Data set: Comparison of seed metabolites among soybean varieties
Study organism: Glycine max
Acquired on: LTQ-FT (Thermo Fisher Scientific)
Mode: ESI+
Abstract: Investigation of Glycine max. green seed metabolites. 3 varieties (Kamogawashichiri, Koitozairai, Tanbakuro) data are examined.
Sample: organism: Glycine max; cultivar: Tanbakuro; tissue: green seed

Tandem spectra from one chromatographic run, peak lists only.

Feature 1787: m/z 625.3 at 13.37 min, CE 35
195.2 / 55; 381.2 / 89; 395.3 / 191; 396.4 / 59; 411.4 / 50; 413.3 / 561; 414.3 / 141; 593.3 / 192; 594.4 / 87; 607.3 / 1000; 608.4 / 368

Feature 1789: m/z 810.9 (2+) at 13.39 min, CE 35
666.1 / 181; 680.1 / 680; 681.1 / 126; 722.7 / 129; 736.6 / 1000; 737.6 / 231; 788.2 / 186; 793.3 / 56; 994.5 / 57; 1065.6 / 94; 1164.6 / 185; 1165.6 / 107; 1221.6 / 86; 1222.6 / 69

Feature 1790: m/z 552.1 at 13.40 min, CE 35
231.2 / 103; 306.0 / 121; 317.1 / 72; 324.3 / 152; 334.1 / 1000; 335.1 / 115; 423.1 / 674; 424.2 / 95; 534.2 / 87

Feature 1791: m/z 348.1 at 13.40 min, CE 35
203.1 / 154; 214.2 / 63; 231.2 / 125; 259.1 / 496; 260.2 / 66; 277.1 / 514; 278.2 / 77; 303.2 / 1000; 304.2 / 148; 330.2 / 148

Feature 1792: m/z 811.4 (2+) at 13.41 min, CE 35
665.8 / 84; 666.5 / 66; 680.1 / 539; 681.1 / 99; 722.7 / 152; 736.6 / 1000; 737.6 / 227; 788.1 / 145; 793.8 / 77; 1065.5 / 74; 1164.6 / 173; 1165.5 / 93; 1221.7 / 96; 1222.7 / 66

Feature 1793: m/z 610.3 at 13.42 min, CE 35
195.1 / 178; 236.2 / 94; 365.2 / 128; 366.4 / 44; 368.3 / 95; 396.3 / 66; 397.3 / 1000; 398.2 / 222; 436.2 / 113; 448.3 / 960; 449.3 / 212; 450.3 / 44; 577.3 / 275; 578.3 / 76

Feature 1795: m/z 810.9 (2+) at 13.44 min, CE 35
666.1 / 187; 680.1 / 570; 681.1 / 96; 722.6 / 149; 736.7 / 1000; 737.6 / 194; 788.1 / 182; 789.2 / 49; 793.2 / 68; 1065.5 / 89; 1164.6 / 234; 1165.6 / 96; 1221.6 / 78; 1222.7 / 63

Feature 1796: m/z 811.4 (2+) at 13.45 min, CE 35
666.1 / 161; 680.1 / 512; 681.0 / 124; 722.6 / 119; 736.7 / 1000; 737.6 / 212; 788.2 / 125; 793.2 / 95; 1065.5 / 73; 1066.6 / 52; 1164.6 / 184; 1165.6 / 104; 1221.6 / 72; 1222.7 / 58

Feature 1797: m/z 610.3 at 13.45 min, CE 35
195.2 / 136; 236.2 / 75; 365.3 / 106; 368.3 / 105; 396.6 / 122; 397.3 / 972; 398.3 / 251; 399.4 / 47; 423.9 / 51; 436.2 / 146; 448.3 / 1000; 449.3 / 263; 577.4 / 263; 578.4 / 89

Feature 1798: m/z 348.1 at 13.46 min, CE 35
203.2 / 146; 214.1 / 73; 215.1 / 43; 229.1 / 54; 231.2 / 175; 259.1 / 501; 260.2 / 58; 277.2 / 495; 278.3 / 74; 303.1 / 1000; 304.2 / 155; 330.2 / 238; 331.2 / 70

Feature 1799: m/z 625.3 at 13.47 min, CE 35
381.3 / 91; 395.3 / 137; 396.3 / 46; 411.3 / 45; 413.3 / 457; 414.3 / 163; 561.5 / 43; 593.4 / 164; 594.5 / 62; 607.4 / 1000; 608.4 / 295

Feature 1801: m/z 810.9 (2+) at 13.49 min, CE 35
665.9 / 98; 666.5 / 70; 680.1 / 600; 681.0 / 91; 722.6 / 145; 736.6 / 1000; 737.6 / 178; 788.1 / 173; 793.8 / 62; 1065.5 / 77; 1164.6 / 253; 1165.6 / 104; 1221.6 / 89; 1222.6 / 67

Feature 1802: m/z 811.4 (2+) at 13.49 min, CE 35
666.0 / 149; 680.2 / 548; 681.1 / 116; 722.6 / 117; 736.7 / 1000; 737.6 / 188; 788.2 / 132; 793.4 / 123; 994.5 / 51; 1065.5 / 113; 1066.6 / 60; 1164.7 / 174; 1165.6 / 86; 1221.7 / 84

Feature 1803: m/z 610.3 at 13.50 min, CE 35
195.1 / 173; 236.1 / 92; 365.2 / 145; 368.3 / 100; 395.4 / 49; 396.4 / 87; 397.3 / 970; 398.3 / 257; 399.4 / 43; 436.2 / 169; 448.3 / 1000; 449.3 / 215; 577.3 / 270; 578.4 / 100

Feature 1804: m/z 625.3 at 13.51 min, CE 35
381.2 / 106; 395.3 / 179; 413.3 / 476; 414.4 / 94; 593.4 / 97; 594.4 / 47; 607.3 / 1000; 608.3 / 243

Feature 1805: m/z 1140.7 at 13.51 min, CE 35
1010.6 / 40; 1081.7 / 1000; 1082.7 / 518; 1083.6 / 251; 1084.6 / 101; 1111.7 / 43; 1121.7 / 345; 1122.7 / 180; 1123.7 / 153

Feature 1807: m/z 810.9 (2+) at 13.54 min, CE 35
665.8 / 87; 666.6 / 88; 680.1 / 599; 681.0 / 124; 722.6 / 123; 723.4 / 54; 736.7 / 1000; 737.6 / 150; 788.1 / 147; 1065.5 / 72; 1164.6 / 166; 1165.6 / 110; 1221.6 / 82; 1222.6 / 57

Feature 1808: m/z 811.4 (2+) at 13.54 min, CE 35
666.1 / 162; 680.1 / 556; 681.1 / 137; 722.5 / 82; 723.2 / 92; 727.9 / 70; 736.6 / 1000; 737.6 / 230; 788.2 / 191; 793.3 / 71; 1065.6 / 101; 1164.6 / 177; 1165.6 / 131; 1221.7 / 94

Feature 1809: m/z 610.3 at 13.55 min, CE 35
195.1 / 127; 236.2 / 94; 365.2 / 84; 366.3 / 42; 368.3 / 84; 395.3 / 53; 397.2 / 1000; 398.3 / 283; 436.2 / 111; 437.3 / 40; 448.3 / 910; 449.3 / 242; 577.3 / 227; 578.3 / 102

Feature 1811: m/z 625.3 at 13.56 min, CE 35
381.2 / 78; 395.4 / 147; 413.2 / 436; 414.4 / 112; 593.2 / 83; 607.3 / 1000; 608.4 / 336

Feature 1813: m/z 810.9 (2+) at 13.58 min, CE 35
666.2 / 167; 680.2 / 578; 680.9 / 75; 722.6 / 166; 727.8 / 68; 736.6 / 1000; 737.6 / 203; 787.9 / 98; 788.5 / 108; 1065.5 / 89; 1164.5 / 208; 1165.6 / 95; 1221.6 / 95; 1222.8 / 66

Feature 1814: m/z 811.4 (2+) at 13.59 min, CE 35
665.9 / 268; 666.6 / 168; 679.8 / 427; 680.5 / 547; 722.7 / 268; 736.4 / 1000; 737.1 / 980; 738.0 / 109; 788.2 / 324; 793.8 / 106; 1065.5 / 141; 1164.7 / 333; 1165.6 / 154; 1221.6 / 122

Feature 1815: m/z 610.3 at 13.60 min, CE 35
195.2 / 145; 236.3 / 72; 365.2 / 128; 366.3 / 48; 368.2 / 112; 397.2 / 1000; 398.4 / 253; 436.3 / 143; 448.3 / 942; 449.3 / 231; 450.3 / 41; 577.3 / 228; 578.4 / 86

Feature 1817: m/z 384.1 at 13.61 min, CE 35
165.1 / 56; 175.1 / 85; 182.2 / 327; 203.1 / 262; 315.1 / 65; 348.0 / 154; 366.2 / 1000; 367.2 / 162

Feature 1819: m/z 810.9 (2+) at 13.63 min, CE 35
665.9 / 125; 666.6 / 199; 679.9 / 543; 680.6 / 436; 722.6 / 263; 727.8 / 123; 736.4 / 887; 737.1 / 1000; 788.1 / 254; 1065.6 / 138; 1164.5 / 265; 1165.6 / 184; 1221.6 / 131; 1222.7 / 114

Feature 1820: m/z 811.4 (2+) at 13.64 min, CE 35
665.8 / 64; 666.6 / 79; 680.1 / 451; 681.2 / 131; 722.7 / 170; 736.6 / 1000; 737.7 / 221; 788.2 / 205; 793.4 / 96; 794.2 / 45; 1065.6 / 66; 1164.5 / 145; 1165.7 / 92; 1221.6 / 79

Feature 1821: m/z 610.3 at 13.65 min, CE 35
195.1 / 168; 236.2 / 55; 365.2 / 124; 366.3 / 50; 368.3 / 81; 397.2 / 1000; 398.3 / 249; 436.1 / 125; 448.3 / 959; 449.3 / 228; 577.3 / 261; 578.3 / 86

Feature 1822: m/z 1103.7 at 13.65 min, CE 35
485.3 / 96; 486.4 / 101; 607.4 / 97; 647.3 / 237; 648.4 / 101; 665.3 / 1000; 666.4 / 386; 745.5 / 67; 892.5 / 131; 1043.5 / 379; 1044.6 / 187; 1045.7 / 101; 1083.5 / 178; 1084.7 / 116

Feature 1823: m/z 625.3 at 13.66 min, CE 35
381.2 / 75; 395.2 / 219; 411.3 / 61; 413.2 / 523; 414.4 / 127; 448.4 / 42; 593.3 / 173; 594.3 / 67; 607.3 / 1000; 608.3 / 426

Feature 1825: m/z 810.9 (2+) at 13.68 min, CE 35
666.1 / 253; 679.8 / 557; 680.7 / 629; 722.4 / 150; 723.2 / 128; 736.4 / 896; 737.1 / 1000; 788.2 / 231; 793.2 / 100; 1065.5 / 130; 1164.6 / 324; 1165.5 / 181; 1221.7 / 126; 1222.6 / 107

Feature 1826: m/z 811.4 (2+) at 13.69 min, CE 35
666.2 / 145; 680.1 / 605; 680.9 / 109; 722.7 / 167; 736.6 / 1000; 737.5 / 242; 788.2 / 193; 793.2 / 83; 994.5 / 55; 1065.5 / 82; 1066.6 / 56; 1164.5 / 197; 1165.5 / 103; 1221.6 / 70

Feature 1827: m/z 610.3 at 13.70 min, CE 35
195.1 / 156; 236.2 / 88; 365.4 / 119; 366.3 / 58; 368.3 / 100; 396.4 / 102; 397.3 / 993; 398.3 / 258; 436.4 / 142; 448.2 / 1000; 449.2 / 250; 577.3 / 250; 578.3 / 73; 592.5 / 42

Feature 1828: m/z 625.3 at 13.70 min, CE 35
195.2 / 47; 381.3 / 69; 395.3 / 170; 396.3 / 45; 411.4 / 101; 412.6 / 80; 413.3 / 543; 414.3 / 137; 587.9 / 47; 593.4 / 132; 594.5 / 60; 607.3 / 1000; 608.4 / 439; 615.6 / 57

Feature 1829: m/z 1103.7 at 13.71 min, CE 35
485.4 / 149; 486.3 / 120; 504.3 / 85; 607.5 / 91; 647.4 / 219; 648.5 / 85; 665.3 / 1000; 666.4 / 309; 667.4 / 87; 892.4 / 154; 1043.5 / 340; 1044.5 / 164; 1083.6 / 236; 1084.7 / 145

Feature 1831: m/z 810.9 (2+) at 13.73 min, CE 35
666.2 / 327; 680.1 / 927; 681.0 / 115; 722.7 / 228; 736.4 / 1000; 737.1 / 719; 738.1 / 106; 787.9 / 130; 788.6 / 172; 793.2 / 111; 1065.4 / 96; 1164.6 / 319; 1165.6 / 164; 1221.6 / 140

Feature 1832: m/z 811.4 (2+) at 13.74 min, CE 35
666.1 / 166; 667.1 / 64; 680.1 / 583; 681.0 / 161; 722.6 / 153; 736.6 / 1000; 737.6 / 237; 787.9 / 71; 788.7 / 60; 1065.6 / 78; 1164.6 / 207; 1165.7 / 98; 1166.6 / 58; 1221.6 / 68

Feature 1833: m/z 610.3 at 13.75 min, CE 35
195.1 / 182; 236.2 / 87; 365.2 / 138; 368.3 / 112; 395.3 / 48; 396.6 / 102; 397.3 / 1000; 398.3 / 287; 436.2 / 157; 448.3 / 998; 449.3 / 253; 450.3 / 60; 577.3 / 277; 578.4 / 68

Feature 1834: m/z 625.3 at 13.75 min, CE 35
265.3 / 41; 381.2 / 110; 395.3 / 172; 411.3 / 64; 413.3 / 524; 414.4 / 102; 448.5 / 40; 533.9 / 42; 593.3 / 139; 594.4 / 63; 607.3 / 1000; 608.4 / 310; 615.6 / 64

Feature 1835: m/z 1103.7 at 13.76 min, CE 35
485.3 / 110; 486.3 / 111; 607.5 / 104; 647.5 / 223; 648.4 / 123; 665.3 / 1000; 666.4 / 405; 667.4 / 145; 892.5 / 200; 1043.3 / 314; 1044.5 / 196; 1083.6 / 199; 1084.6 / 170; 1085.6 / 82

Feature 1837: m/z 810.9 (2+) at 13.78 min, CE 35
666.2 / 271; 680.1 / 1000; 681.0 / 172; 722.7 / 229; 736.5 / 926; 737.1 / 957; 788.3 / 283; 793.2 / 98; 794.2 / 97; 994.5 / 104; 1065.6 / 136; 1164.6 / 302; 1165.6 / 147; 1221.7 / 183

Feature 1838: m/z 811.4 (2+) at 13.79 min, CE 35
666.1 / 159; 679.8 / 316; 680.4 / 251; 681.3 / 89; 722.7 / 192; 728.0 / 101; 736.6 / 1000; 737.6 / 217; 788.1 / 187; 793.2 / 102; 1065.5 / 79; 1164.6 / 181; 1165.6 / 119; 1221.6 / 83

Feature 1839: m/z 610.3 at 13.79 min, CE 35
195.1 / 145; 236.1 / 71; 365.2 / 141; 366.3 / 57; 368.3 / 113; 396.3 / 55; 397.3 / 936; 398.3 / 277; 434.4 / 51; 436.2 / 110; 448.3 / 1000; 449.3 / 261; 577.4 / 222; 578.4 / 100

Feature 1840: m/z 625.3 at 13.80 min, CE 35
195.2 / 85; 381.3 / 89; 395.2 / 165; 411.3 / 56; 412.5 / 65; 413.3 / 597; 414.4 / 113; 534.2 / 47; 593.4 / 188; 594.5 / 65; 607.3 / 1000; 608.4 / 312

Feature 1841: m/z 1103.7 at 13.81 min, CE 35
485.4 / 135; 486.4 / 111; 504.4 / 93; 647.3 / 198; 648.2 / 94; 665.3 / 1000; 666.3 / 284; 667.5 / 98; 892.5 / 85; 1043.4 / 285; 1044.5 / 218; 1045.5 / 94; 1083.6 / 158; 1084.6 / 193

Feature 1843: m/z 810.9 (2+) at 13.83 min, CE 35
666.1 / 145; 680.1 / 631; 681.1 / 104; 722.6 / 140; 723.6 / 56; 736.6 / 1000; 737.5 / 211; 788.1 / 162; 793.6 / 61; 1065.6 / 71; 1164.5 / 193; 1165.5 / 115; 1221.6 / 88; 1222.7 / 55

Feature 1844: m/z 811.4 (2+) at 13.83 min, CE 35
665.8 / 72; 666.6 / 94; 680.1 / 497; 681.1 / 124; 722.7 / 123; 736.7 / 1000; 737.6 / 209; 788.0 / 83; 788.6 / 71; 793.7 / 75; 1065.6 / 68; 1164.6 / 169; 1165.5 / 107; 1221.6 / 65

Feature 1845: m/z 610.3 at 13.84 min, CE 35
195.2 / 171; 236.2 / 73; 365.3 / 117; 368.3 / 92; 395.2 / 40; 397.2 / 939; 398.3 / 220; 436.2 / 121; 448.3 / 1000; 449.3 / 203; 577.3 / 227; 578.3 / 78

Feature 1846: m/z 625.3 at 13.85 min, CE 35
195.1 / 59; 265.1 / 86; 381.4 / 57; 395.3 / 130; 411.3 / 48; 413.2 / 470; 414.3 / 94; 426.5 / 71; 448.2 / 54; 593.4 / 125; 607.3 / 1000; 608.4 / 349

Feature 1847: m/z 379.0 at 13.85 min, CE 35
310.0 / 1000; 311.1 / 158; 312.0 / 267

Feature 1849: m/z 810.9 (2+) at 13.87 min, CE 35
665.8 / 109; 666.6 / 181; 680.1 / 700; 681.1 / 114; 722.6 / 216; 736.7 / 1000; 737.5 / 257; 788.2 / 225; 793.2 / 81; 1065.5 / 91; 1164.6 / 221; 1165.5 / 176; 1221.7 / 89; 1222.6 / 93

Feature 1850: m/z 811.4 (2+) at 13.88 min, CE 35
666.2 / 322; 679.9 / 559; 680.6 / 490; 722.7 / 266; 727.7 / 139; 736.4 / 955; 737.1 / 1000; 788.2 / 293; 793.2 / 116; 1065.6 / 129; 1164.6 / 276; 1165.5 / 162; 1221.6 / 153; 1222.6 / 108

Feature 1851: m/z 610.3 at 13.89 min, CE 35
195.1 / 152; 236.3 / 87; 365.3 / 126; 368.1 / 101; 396.4 / 90; 397.3 / 1000; 398.3 / 275; 436.2 / 129; 448.2 / 850; 449.2 / 219; 577.3 / 222; 578.3 / 97

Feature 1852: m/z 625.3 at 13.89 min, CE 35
195.1 / 71; 265.2 / 82; 381.3 / 84; 395.3 / 181; 411.3 / 47; 412.7 / 43; 413.3 / 479; 414.3 / 87; 444.7 / 54; 593.3 / 101; 601.4 / 47; 607.3 / 1000; 608.3 / 345; 615.8 / 43

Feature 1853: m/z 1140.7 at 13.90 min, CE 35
1010.6 / 66; 1081.7 / 1000; 1082.7 / 605; 1083.7 / 217; 1084.6 / 54; 1121.7 / 422; 1122.6 / 246; 1123.8 / 85

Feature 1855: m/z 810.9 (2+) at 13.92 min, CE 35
666.1 / 159; 680.1 / 601; 681.2 / 104; 722.6 / 170; 727.8 / 52; 736.6 / 1000; 737.5 / 205; 788.1 / 155; 793.3 / 91; 1065.6 / 103; 1164.6 / 187; 1165.6 / 120; 1221.6 / 88; 1222.6 / 71

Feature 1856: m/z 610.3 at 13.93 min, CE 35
195.1 / 160; 236.2 / 86; 365.3 / 141; 366.4 / 45; 368.2 / 101; 396.5 / 103; 397.2 / 890; 398.3 / 226; 436.2 / 129; 448.3 / 1000; 449.3 / 243; 577.3 / 270; 578.3 / 67; 592.3 / 56

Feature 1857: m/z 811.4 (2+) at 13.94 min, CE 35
666.1 / 240; 679.9 / 584; 680.6 / 482; 722.6 / 189; 736.3 / 1000; 737.1 / 851; 738.0 / 90; 788.2 / 260; 793.6 / 104; 1065.6 / 175; 1066.4 / 84; 1164.7 / 239; 1165.7 / 182; 1221.6 / 131

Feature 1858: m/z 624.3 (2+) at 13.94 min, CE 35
195.2 / 47; 381.2 / 96; 395.3 / 125; 396.5 / 68; 411.4 / 72; 413.3 / 454; 414.3 / 89; 593.3 / 195; 607.3 / 1000; 608.4 / 326; 615.6 / 149; 903.4 / 89; 1119.5 / 61; 1120.5 / 45

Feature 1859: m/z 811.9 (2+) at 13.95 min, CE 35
665.9 / 79; 666.6 / 80; 680.1 / 505; 681.1 / 99; 723.1 / 98; 736.6 / 1000; 737.6 / 215; 788.3 / 151; 793.6 / 73; 1065.5 / 71; 1066.5 / 69; 1164.5 / 185; 1165.6 / 93; 1221.6 / 92

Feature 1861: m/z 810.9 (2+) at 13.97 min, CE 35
666.1 / 347; 679.8 / 606; 680.6 / 547; 722.6 / 261; 727.9 / 126; 736.4 / 943; 737.1 / 1000; 787.9 / 205; 788.5 / 163; 793.7 / 114; 1065.6 / 167; 1164.6 / 382; 1165.6 / 240; 1221.6 / 161

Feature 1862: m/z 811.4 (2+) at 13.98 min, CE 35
665.9 / 184; 666.7 / 134; 679.8 / 422; 680.5 / 465; 722.7 / 266; 736.4 / 1000; 737.0 / 649; 737.6 / 218; 788.1 / 278; 793.7 / 140; 1065.5 / 158; 1164.6 / 261; 1165.6 / 159; 1221.6 / 162

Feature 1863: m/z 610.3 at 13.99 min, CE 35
195.2 / 135; 236.2 / 75; 365.3 / 126; 366.4 / 57; 368.3 / 85; 395.3 / 42; 397.3 / 905; 398.3 / 237; 436.2 / 96; 448.2 / 1000; 449.3 / 186; 577.3 / 242; 578.4 / 81; 592.4 / 45

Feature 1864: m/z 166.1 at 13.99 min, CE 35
120.0 / 1000; 121.1 / 96; 149.0 / 48

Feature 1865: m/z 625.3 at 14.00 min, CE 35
381.2 / 67; 395.3 / 120; 411.3 / 58; 413.3 / 518; 414.5 / 69; 593.3 / 173; 602.2 / 61; 607.3 / 1000; 608.4 / 276; 615.6 / 40

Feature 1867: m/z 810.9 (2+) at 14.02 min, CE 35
666.1 / 271; 679.7 / 184; 680.3 / 875; 722.6 / 244; 736.4 / 1000; 737.1 / 948; 738.0 / 113; 787.8 / 161; 788.7 / 144; 1065.5 / 135; 1066.5 / 89; 1164.6 / 297; 1165.5 / 210; 1221.7 / 143

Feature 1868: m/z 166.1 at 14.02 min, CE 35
120.1 / 1000; 121.1 / 87

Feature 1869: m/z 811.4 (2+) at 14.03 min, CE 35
666.6 / 94; 680.1 / 570; 681.2 / 103; 722.4 / 117; 723.2 / 91; 736.7 / 1000; 737.6 / 150; 787.9 / 79; 788.7 / 127; 793.6 / 65; 1065.5 / 73; 1164.6 / 195; 1165.7 / 102; 1221.6 / 62

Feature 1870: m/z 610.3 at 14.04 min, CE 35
195.1 / 164; 236.2 / 79; 365.3 / 148; 366.3 / 52; 368.3 / 123; 395.4 / 50; 396.5 / 114; 397.3 / 947; 398.3 / 243; 436.3 / 120; 448.3 / 1000; 449.3 / 324; 577.4 / 264; 578.4 / 66

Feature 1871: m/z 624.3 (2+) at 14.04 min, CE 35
195.0 / 46; 381.3 / 78; 395.3 / 148; 411.3 / 50; 413.2 / 481; 414.3 / 115; 593.3 / 134; 607.3 / 1000; 608.4 / 293

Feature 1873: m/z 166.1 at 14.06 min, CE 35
120.1 / 1000; 121.0 / 92; 149.0 / 50

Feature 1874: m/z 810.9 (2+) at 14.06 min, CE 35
666.1 / 196; 680.1 / 587; 681.0 / 136; 722.7 / 176; 727.7 / 75; 736.6 / 1000; 737.6 / 262; 788.2 / 160; 793.4 / 90; 1065.6 / 74; 1164.6 / 201; 1165.6 / 116; 1221.7 / 77; 1222.7 / 61

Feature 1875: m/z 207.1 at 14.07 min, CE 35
89.1 / 273; 133.1 / 533; 145.1 / 367; 151.1 / 1000; 161.2 / 70; 188.2 / 60; 189.3 / 67; 190.1 / 50

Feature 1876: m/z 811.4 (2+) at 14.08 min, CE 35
666.1 / 184; 667.1 / 49; 680.1 / 519; 681.0 / 135; 722.6 / 143; 736.7 / 1000; 737.6 / 223; 788.2 / 216; 793.2 / 65; 1065.6 / 100; 1164.6 / 155; 1165.6 / 111; 1221.6 / 77; 1222.6 / 57

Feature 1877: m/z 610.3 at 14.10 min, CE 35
195.2 / 190; 236.3 / 71; 365.2 / 147; 366.3 / 57; 368.3 / 99; 396.6 / 100; 397.3 / 947; 398.3 / 234; 436.2 / 161; 448.2 / 1000; 449.3 / 253; 577.4 / 226; 578.3 / 115

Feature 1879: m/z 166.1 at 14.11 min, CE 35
120.1 / 1000; 121.2 / 97; 149.1 / 42

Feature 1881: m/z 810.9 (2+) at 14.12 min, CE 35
665.9 / 125; 666.6 / 77; 680.1 / 558; 681.1 / 120; 722.7 / 146; 727.8 / 66; 736.6 / 1000; 737.6 / 146; 788.1 / 200; 1065.8 / 81; 1164.6 / 190; 1165.6 / 112; 1221.6 / 102; 1222.6 / 72

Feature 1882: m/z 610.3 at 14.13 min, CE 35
195.1 / 138; 236.3 / 70; 365.3 / 120; 366.3 / 55; 368.4 / 115; 397.2 / 944; 398.3 / 241; 436.3 / 105; 448.3 / 1000; 449.3 / 225; 577.4 / 216; 578.4 / 87

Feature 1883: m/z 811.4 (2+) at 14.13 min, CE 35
666.1 / 147; 680.1 / 556; 681.0 / 159; 722.6 / 143; 736.6 / 1000; 737.6 / 240; 788.0 / 105; 788.6 / 84; 793.2 / 58; 1065.5 / 97; 1066.6 / 59; 1164.6 / 189; 1165.6 / 139; 1221.6 / 70

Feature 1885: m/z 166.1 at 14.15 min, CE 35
120.1 / 1000; 121.1 / 93; 149.1 / 47

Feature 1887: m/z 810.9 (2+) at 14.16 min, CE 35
665.8 / 163; 666.6 / 142; 679.8 / 523; 680.5 / 620; 723.1 / 170; 736.4 / 1000; 737.1 / 941; 787.9 / 166; 788.7 / 179; 793.1 / 153; 1065.5 / 128; 1164.5 / 371; 1165.6 / 199; 1221.5 / 132

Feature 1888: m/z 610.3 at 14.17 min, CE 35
195.1 / 154; 236.1 / 59; 365.2 / 134; 366.3 / 52; 368.2 / 90; 396.6 / 125; 397.3 / 1000; 398.3 / 212; 436.3 / 133; 448.3 / 978; 449.4 / 281; 450.4 / 51; 577.3 / 289; 578.4 / 75

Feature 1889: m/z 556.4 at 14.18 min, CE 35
166.2 / 290; 167.0 / 55; 380.7 / 44; 391.1 / 1000; 539.8 / 106

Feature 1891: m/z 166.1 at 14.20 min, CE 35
120.1 / 1000; 121.2 / 90

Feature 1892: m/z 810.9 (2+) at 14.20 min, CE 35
666.1 / 190; 680.0 / 656; 680.9 / 75; 722.8 / 150; 727.7 / 67; 736.7 / 1000; 737.6 / 203; 788.2 / 129; 793.6 / 66; 1065.5 / 79; 1164.5 / 171; 1165.6 / 112; 1221.6 / 99; 1222.7 / 68

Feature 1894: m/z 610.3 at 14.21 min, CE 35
195.2 / 119; 236.2 / 73; 365.3 / 114; 366.2 / 56; 368.2 / 106; 396.4 / 112; 397.3 / 1000; 398.3 / 276; 399.2 / 49; 436.3 / 108; 448.2 / 961; 449.2 / 289; 577.4 / 249; 578.4 / 95

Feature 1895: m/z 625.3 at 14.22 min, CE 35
195.2 / 52; 381.3 / 120; 395.3 / 151; 411.4 / 86; 413.3 / 572; 414.4 / 160; 450.3 / 41; 593.4 / 186; 594.5 / 60; 607.4 / 1000; 608.5 / 473

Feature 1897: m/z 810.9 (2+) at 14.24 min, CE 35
666.1 / 195; 679.8 / 343; 680.5 / 343; 681.5 / 68; 722.7 / 157; 736.7 / 1000; 737.5 / 134; 787.9 / 93; 788.6 / 85; 793.3 / 68; 1065.5 / 93; 1164.6 / 188; 1165.6 / 101; 1221.7 / 74

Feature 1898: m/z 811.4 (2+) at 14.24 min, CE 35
665.8 / 147; 666.6 / 159; 680.1 / 832; 681.1 / 256; 722.7 / 278; 736.4 / 989; 737.1 / 1000; 738.1 / 123; 787.9 / 168; 788.6 / 234; 1065.5 / 164; 1164.6 / 328; 1165.6 / 133; 1221.6 / 142

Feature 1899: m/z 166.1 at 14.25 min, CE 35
120.1 / 1000; 121.1 / 79; 149.0 / 48

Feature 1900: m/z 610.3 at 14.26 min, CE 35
195.1 / 152; 236.2 / 87; 365.2 / 104; 366.3 / 62; 368.3 / 125; 395.4 / 62; 396.5 / 98; 397.3 / 1000; 398.3 / 259; 436.4 / 107; 448.3 / 923; 449.4 / 242; 577.3 / 237; 578.4 / 104

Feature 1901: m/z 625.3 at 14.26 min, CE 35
349.1 / 42; 381.2 / 78; 395.2 / 164; 411.3 / 50; 412.3 / 52; 413.3 / 434; 414.3 / 164; 593.3 / 108; 594.3 / 42; 607.4 / 1000; 608.4 / 320
